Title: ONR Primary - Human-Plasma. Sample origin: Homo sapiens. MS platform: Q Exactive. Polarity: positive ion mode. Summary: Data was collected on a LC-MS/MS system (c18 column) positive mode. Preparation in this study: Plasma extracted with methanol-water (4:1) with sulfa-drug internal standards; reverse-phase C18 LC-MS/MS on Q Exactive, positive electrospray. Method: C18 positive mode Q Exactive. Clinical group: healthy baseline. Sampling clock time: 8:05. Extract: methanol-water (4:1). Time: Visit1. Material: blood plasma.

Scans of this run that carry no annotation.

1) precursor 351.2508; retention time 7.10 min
[
351.2512: 100
95.0854: 9
109.1012: 6
81.0699: 4
221.9441: 4
]

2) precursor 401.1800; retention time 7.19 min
[
343.2229: 100
311.2950: 10
80.9479: 8
]

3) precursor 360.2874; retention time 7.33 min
[
129.0182: 100
360.2855: 58
185.0809: 27
351.9352: 9
157.0125: 8
133.0646: 7
]

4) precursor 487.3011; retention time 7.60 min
[
375.1718: 100
319.1092: 51
57.0703: 46
263.0465: 39
451.3030: 28
431.2331: 19
376.1755: 13
289.9888: 3
]

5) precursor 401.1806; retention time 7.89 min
[
343.2217: 100
311.2925: 16
344.2266: 12
314.9462: 9
319.1959: 9
306.2494: 7
255.9600: 7
136.1801: 7
264.0923: 7
57.0702: 6
153.0997: 6
61.0187: 5
]

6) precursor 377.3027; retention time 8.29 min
[
377.3026: 100
313.2048: 28
331.2132: 13
295.1941: 7
199.9820: 5
55.9054: 5
53.0823: 5
]

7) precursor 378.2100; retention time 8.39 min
[
355.1932: 100
337.1816: 79
335.1667: 58
333.1483: 17
353.1782: 8
328.0729: 8
112.8707: 8
72.9373: 8
123.0447: 7
298.0856: 7
]

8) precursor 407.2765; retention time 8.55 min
[
407.2763: 100
295.1502: 57
343.1916: 31
183.0254: 13
361.2054: 12
321.1490: 6
344.1937: 5
325.1826: 5
323.1681: 4
95.0855: 4
239.7764: 4
84.9870: 4
191.1239: 4
96.0272: 3
]

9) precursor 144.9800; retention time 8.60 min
[
121.9660: 100
62.9294: 18
103.9555: 10
144.9818: 4
120.9651: 1
]

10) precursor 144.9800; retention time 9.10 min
[
121.9660: 100
62.9294: 19
103.9555: 10
144.9818: 4
120.9648: 3
]

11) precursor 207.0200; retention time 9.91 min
[
115.9639: 100
133.9745: 39
184.0009: 12
116.9718: 6
165.9904: 5
156.9908: 3
127.8489: 1
75.8731: 1
65.9036: 1
119.9478: 1
52.8939: 1
]

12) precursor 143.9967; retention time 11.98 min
[
79.0180: 100
121.9660: 80
84.9597: 73
88.0231: 61
122.0191: 32
120.9648: 21
102.9701: 16
56.9652: 16
70.0128: 14
62.9294: 13
60.9580: 13
120.0234: 9
120.9802: 8
103.9555: 7
]

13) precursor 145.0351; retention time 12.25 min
[
122.0192: 100
121.9661: 25
84.9597: 14
97.0075: 10
62.9295: 5
102.9702: 4
103.9551: 3
78.9971: 2
104.0088: 2
123.0227: 2
99.0440: 2
145.0357: 1
120.9809: 1
]
